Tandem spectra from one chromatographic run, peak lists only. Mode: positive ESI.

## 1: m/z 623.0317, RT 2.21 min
331.953 2804
393.972 3686
413.978 2717
455.987 3058
475.995 3330
477.989 5858
540.007 9797
558.016 3179
623.032 10000

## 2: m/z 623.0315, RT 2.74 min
393.971 3374
413.978 2088
455.989 1757
475.993 2893
477.989 3771
540.005 10000
558.018 2762
623.033 9435

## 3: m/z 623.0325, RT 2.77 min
331.954 2163
393.970 2527
455.989 2333
475.993 2638
477.990 4181
540.007 8286
558.016 3502
623.033 10000

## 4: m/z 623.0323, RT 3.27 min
331.953 1693
393.972 3225
455.988 2015
475.994 2304
477.989 3179
540.006 8364
558.017 2685
623.034 10000

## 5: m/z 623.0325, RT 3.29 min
331.954 2219
393.971 3672
413.976 2680
415.973 2176
455.986 2683
475.993 3014
477.990 4340
540.006 8622
558.017 3612
623.033 10000

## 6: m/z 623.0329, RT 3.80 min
393.971 2253
455.988 2714
475.994 2841
477.989 3531
540.007 7603
558.018 1950
623.031 10000

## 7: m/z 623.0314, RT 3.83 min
331.955 2591
393.971 3495
413.978 2685
475.994 3495
477.990 4950
540.008 9518
558.018 3005
623.033 10000

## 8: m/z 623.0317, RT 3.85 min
393.971 3615
413.977 2359
455.987 2495
475.995 2769
477.988 4116
540.006 8422
558.017 3960
623.032 10000

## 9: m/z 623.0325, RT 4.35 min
331.955 2262
393.970 3494
413.976 2025
455.987 2612
475.992 2479
477.989 4237
540.005 8376
558.017 3612
623.032 10000

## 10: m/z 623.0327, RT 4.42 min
129.102 1983
393.969 2994
455.987 2406
475.994 2402
477.990 3425
540.007 8213
558.019 2604
623.031 10000

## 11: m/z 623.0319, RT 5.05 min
393.971 3612
413.977 2802
415.972 2706
475.994 3680
477.990 5615
540.007 9271
558.017 5245
623.033 10000

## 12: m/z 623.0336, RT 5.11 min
393.970 3518
413.977 2279
455.988 2773
475.994 2640
477.990 4755
540.006 7998
558.015 3035
623.033 10000

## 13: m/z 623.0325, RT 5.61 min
331.956 2573
393.971 3286
455.987 2711
477.990 3900
540.006 8832
558.016 2864
623.030 10000

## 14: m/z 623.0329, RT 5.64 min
351.960 2254
393.970 3159
413.976 2383
455.989 2627
475.994 3062
477.990 3927
540.007 9686
558.018 2462
623.031 10000

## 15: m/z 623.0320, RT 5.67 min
331.953 2403
393.971 3618
455.986 2475
475.993 2219
477.990 3853
540.006 8690
558.018 2403
623.032 10000

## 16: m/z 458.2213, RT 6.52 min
140.037 3689
149.060 692
177.054 553
222.043 489
458.221 10000

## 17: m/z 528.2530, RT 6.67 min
127.033 865
137.133 359
168.076 349
170.092 620
198.124 2023
202.064 4026
203.069 319
338.081 1169
528.253 10000

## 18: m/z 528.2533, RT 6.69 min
127.033 875
139.049 462
154.134 861
170.093 746
198.123 4167
199.126 526
202.064 4937
338.081 1289
528.252 10000

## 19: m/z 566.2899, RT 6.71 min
502.237 3379
503.240 1010
517.237 1276
518.240 448
534.263 10000
535.267 2800
536.265 681

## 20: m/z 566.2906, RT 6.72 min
378.110 275
502.237 3313
503.241 1044
504.240 222
517.236 1132
518.241 334
534.263 10000
535.266 2830
536.265 775
537.265 208

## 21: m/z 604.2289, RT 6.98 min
231.044 3052
233.042 5776
235.043 805
327.196 1781
421.248 833
499.167 2252
501.165 4583
502.169 1252
503.167 1014
557.243 1262
558.240 4150
559.243 1161
560.239 7944
561.242 2605
562.240 1705
601.233 1499
602.230 4907
604.229 10000

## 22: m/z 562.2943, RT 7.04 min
126.025 400
127.032 1816
140.038 1012
167.049 424
185.098 10000
186.101 942
187.094 391
253.049 394
295.060 416
323.090 323
403.211 418
459.231 955
516.291 325
518.305 3403
519.308 925
559.269 3596
560.274 2524
562.294 6670

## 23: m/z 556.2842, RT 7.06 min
127.032 415
137.132 299
185.098 2469
209.027 1049
263.048 1118
301.064 916
303.080 899
317.096 469
327.195 488
329.096 310
453.221 7080
454.224 2028
455.222 528
469.216 253
512.294 8496
513.297 2754
514.296 652
556.284 10000

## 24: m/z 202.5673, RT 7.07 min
91.055 1118
107.049 499
119.049 1199
126.025 2061
127.033 1765
147.044 2034
148.052 3708
149.059 1312
159.044 778
163.039 917
170.074 853
175.038 551
176.047 10000
177.054 5479
178.061 1230
179.016 1558
185.098 4124
186.105 1998

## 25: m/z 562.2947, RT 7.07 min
126.024 371
127.032 1544
140.037 629
167.049 251
185.098 10000
186.101 1058
187.095 445
295.059 340
459.231 1132
460.235 262
515.296 477
516.292 296
518.305 3423
519.308 1020
520.306 300
559.270 2676
560.275 1854
562.294 7183

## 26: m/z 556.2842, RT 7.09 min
127.032 350
137.133 252
185.098 2159
209.027 930
263.048 1009
301.064 797
303.080 836
317.096 418
327.196 464
329.096 293
453.221 6343
454.224 2010
455.222 490
469.216 227
512.294 8457
513.297 2825
514.296 673
556.284 10000

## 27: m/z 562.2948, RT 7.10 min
126.025 474
127.032 1548
140.037 659
167.048 322
185.098 10000
186.101 986
187.095 599
295.060 347
456.222 707
459.232 987
460.235 345
515.297 1157
516.295 322
518.305 3340
519.308 1018
559.273 2935
560.276 1814
562.294 7349

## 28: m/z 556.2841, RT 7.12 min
127.032 409
137.132 324
185.098 2438
186.101 263
209.026 1130
263.048 1143
301.064 906
303.079 948
317.095 507
327.195 518
329.095 325
453.220 7148
454.224 2234
455.222 551
512.294 9331
513.297 3118
514.296 751
556.284 10000

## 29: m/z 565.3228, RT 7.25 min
110.071 2010
127.033 333
128.082 329
130.098 981
137.132 433
157.108 631
185.097 1562
471.296 627
489.307 10000
490.310 2666
491.313 450
518.304 602
521.334 336
533.290 289
556.285 285
562.296 936
563.298 696
565.320 673

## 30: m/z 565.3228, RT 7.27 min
95.085 267
110.071 2295
128.082 266
130.097 847
137.132 358
140.037 276
157.108 697
185.098 1002
421.259 319
471.296 697
489.307 10000
490.309 2803
491.314 459
518.305 415
521.333 364
562.294 792
563.299 374
565.322 531

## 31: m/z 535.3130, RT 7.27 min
70.065 430
95.086 269
112.087 409
114.103 1362
131.129 349
137.132 356
177.164 253
430.307 721
445.318 394
473.313 10000
474.316 2847
475.318 438
532.285 342
533.292 307
535.311 638

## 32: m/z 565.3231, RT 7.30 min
95.086 276
110.071 2297
128.081 316
130.097 1021
137.132 360
140.038 601
157.108 1273
177.163 272
185.098 991
421.260 279
471.296 624
489.307 10000
490.310 2996
491.313 470
518.305 446
562.297 671
563.299 503
565.320 780

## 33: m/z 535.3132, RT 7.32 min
70.065 443
112.087 429
114.102 1720
131.129 497
137.133 434
430.306 792
473.312 10000
474.315 3098
475.318 443
528.262 468
532.270 385
535.312 652

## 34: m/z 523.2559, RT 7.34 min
147.123 436
163.148 1437
182.081 2693
208.097 1104
222.076 692
223.084 504
224.091 464
244.027 396
246.043 424
276.053 5273
304.048 4360
306.064 10000
322.075 380
336.074 4380
360.112 508
372.111 1431
387.217 704
496.236 1309

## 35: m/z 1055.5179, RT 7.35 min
306.064 272
496.235 606
528.262 10000
529.265 3447
530.263 897
1055.517 2233

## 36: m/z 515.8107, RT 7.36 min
72.081 286
114.102 901
131.129 10000
132.132 720
276.053 341
304.048 500
306.063 1681
307.067 242
336.074 884
341.211 545
471.333 1615
472.335 600
496.235 571
497.238 243

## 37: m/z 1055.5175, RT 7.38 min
306.063 350
336.074 280
496.235 804
497.238 217
528.262 10000
529.265 4705
530.263 1267
531.264 222
1055.516 3647

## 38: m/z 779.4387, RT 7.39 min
131.129 7568
132.131 504
306.064 343
471.333 1146
472.334 366
496.238 469
503.360 445
528.262 10000
529.266 3000
530.264 779
550.246 281
658.385 531
763.428 265
779.439 310

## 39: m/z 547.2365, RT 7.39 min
114.102 809
162.019 535
163.148 540
189.123 581
248.089 1059
278.100 2800
306.064 1003
326.030 640
328.046 3923
356.077 605
358.056 4639
430.308 670
438.263 668
473.312 10000
474.314 2070
518.219 1487
528.263 1116
547.236 4036

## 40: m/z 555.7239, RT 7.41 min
276.054 972
306.064 5801
336.075 2437
453.220 2869
454.225 840
457.215 2170
496.237 2402
510.280 974
512.294 5786
513.298 1884
516.290 7217
528.263 10000
529.267 2815
530.262 1150
550.156 1703
552.157 1068
553.248 1140
555.724 6626

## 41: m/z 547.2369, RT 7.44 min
112.087 380
114.102 922
248.089 754
278.100 2108
306.065 726
326.031 402
328.046 2340
336.075 361
341.211 352
356.078 453
358.057 3145
430.307 691
473.312 10000
474.316 2454
505.339 371
518.219 850
528.262 826
547.237 2734

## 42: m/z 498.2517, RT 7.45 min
95.085 498
128.040 727
137.132 764
157.043 2272
173.038 1752
174.044 403
175.053 1633
177.164 480
189.055 1155
203.070 643
259.133 640
293.060 538
309.054 664
311.070 1067
341.211 10000
342.215 2017
480.241 401
496.234 422

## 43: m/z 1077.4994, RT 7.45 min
473.313 4983
474.315 1378
475.319 276
496.237 217
505.339 316
528.263 4939
529.266 1340
530.263 507
550.245 10000
551.248 2720
552.246 729
1077.500 1910

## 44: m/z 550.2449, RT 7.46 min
112.087 584
114.102 1920
162.019 623
163.148 544
248.089 1146
278.100 3962
306.065 472
326.030 695
328.046 1979
358.057 2157
430.307 670
438.263 462
473.312 9609
474.316 2783
505.339 504
528.264 512
547.237 726
550.244 10000

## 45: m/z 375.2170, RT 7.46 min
95.086 532
107.085 390
109.101 407
121.101 403
135.116 551
137.133 427
139.039 539
140.038 1360
153.018 367
177.055 593
203.071 771
205.085 500
207.065 1334
343.189 476
358.237 714
375.217 10000

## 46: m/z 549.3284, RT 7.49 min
70.065 537
112.087 652
114.102 2222
137.132 301
162.020 272
248.089 614
278.100 1936
326.031 332
328.047 1137
341.211 320
358.057 990
430.307 620
473.312 10000
474.316 2817
475.318 472
505.338 466
547.242 341
549.326 424

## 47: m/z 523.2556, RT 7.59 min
95.085 366
163.148 1425
182.081 2576
208.097 1073
222.076 623
223.084 468
224.092 551
244.027 407
276.053 4832
304.048 3962
306.064 10000
320.080 468
336.074 4565
354.100 422
360.111 478
372.111 1439
387.216 654
496.236 1401

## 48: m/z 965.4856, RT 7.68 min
140.038 340
275.022 382
306.064 388
341.211 2009
342.215 707
438.231 336
465.195 890
465.262 375
466.199 764
466.262 444
467.196 342
470.258 617
496.237 7710
497.240 3142
498.238 1100
528.263 10000
529.266 2715
530.264 871

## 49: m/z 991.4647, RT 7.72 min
140.037 242
325.180 239
496.237 10000
497.239 3635
498.237 974
499.231 293
991.466 1578

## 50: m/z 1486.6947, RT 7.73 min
496.236 10000
497.240 2888
498.238 724
991.466 2126
992.470 1206
993.470 533

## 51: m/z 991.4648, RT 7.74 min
140.037 368
325.180 341
436.216 219
466.227 239
496.237 10000
497.240 4597
498.238 1255
499.236 254
991.468 2179

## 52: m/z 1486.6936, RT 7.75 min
496.237 10000
497.240 2856
498.238 759
991.467 2251
992.470 1242
993.471 598

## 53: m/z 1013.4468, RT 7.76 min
341.212 1753
342.215 423
466.226 284
482.221 390
487.281 321
488.266 297
496.237 3252
497.241 1029
498.238 475
514.247 798
515.257 3435
516.260 1334
517.260 311
518.219 10000
519.222 2800
519.306 307
520.220 764
1013.448 1687

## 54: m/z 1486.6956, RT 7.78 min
466.226 453
496.236 10000
497.239 3076
498.238 795
991.466 2439
992.469 1404
993.471 715
994.474 251

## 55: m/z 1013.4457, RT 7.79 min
341.211 2432
342.215 753
481.245 274
485.265 332
487.280 330
488.268 353
496.235 2625
497.240 919
498.239 369
514.248 454
515.257 3350
516.261 1068
517.261 327
518.218 10000
519.222 2588
520.219 690
520.290 370
1013.447 1371

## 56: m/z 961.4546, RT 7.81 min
140.038 237
341.211 5557
342.214 1147
462.282 211
463.326 234
464.213 288
465.195 289
465.257 268
466.225 1733
466.271 213
467.232 465
469.215 654
496.236 10000
497.240 2827
498.238 660
961.454 1765

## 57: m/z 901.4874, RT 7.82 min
184.060 624
214.071 293
250.107 1024
251.104 281
341.212 356
371.233 531
374.233 3330
375.230 1853
376.233 323
402.228 477
406.259 10000
407.257 4907
408.260 891
496.236 5386
497.239 1554
498.235 383
869.460 421
901.485 372

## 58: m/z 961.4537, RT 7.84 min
140.038 204
141.066 207
341.212 7085
342.215 1685
343.218 232
430.259 427
462.284 200
463.328 236
464.216 279
465.196 298
466.227 1903
466.274 264
467.230 524
469.217 649
496.237 10000
497.240 2844
498.240 671
961.457 1759

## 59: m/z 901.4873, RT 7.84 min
184.060 593
214.071 305
250.107 1134
341.212 449
371.234 551
374.233 3088
375.233 1310
402.229 310
402.264 335
406.259 10000
407.260 3513
408.261 612
496.237 5234
497.241 1367
498.238 335
528.264 496
869.463 321
901.487 309

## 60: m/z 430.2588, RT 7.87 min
95.085 364
109.101 224
121.101 217
137.132 406
151.039 273
177.164 234
189.054 1511
191.071 267
203.071 711
217.086 402
240.087 1047
245.117 238
259.133 610
341.212 10000
342.215 2257
343.218 284

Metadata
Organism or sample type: Ircinia (sponge)
Preparation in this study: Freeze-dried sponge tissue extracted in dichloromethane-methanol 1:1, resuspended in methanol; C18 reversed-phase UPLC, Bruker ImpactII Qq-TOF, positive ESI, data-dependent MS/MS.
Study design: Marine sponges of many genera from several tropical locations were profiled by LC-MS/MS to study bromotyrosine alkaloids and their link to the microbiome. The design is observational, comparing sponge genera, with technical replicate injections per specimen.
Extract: dichloromethane-methanol (1:1)
Setting: Solomon Islands
Method: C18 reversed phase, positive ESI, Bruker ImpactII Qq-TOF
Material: frozen sponge tissue
Dataset: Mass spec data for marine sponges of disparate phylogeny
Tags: Marine sponge, Natural products
MassIVE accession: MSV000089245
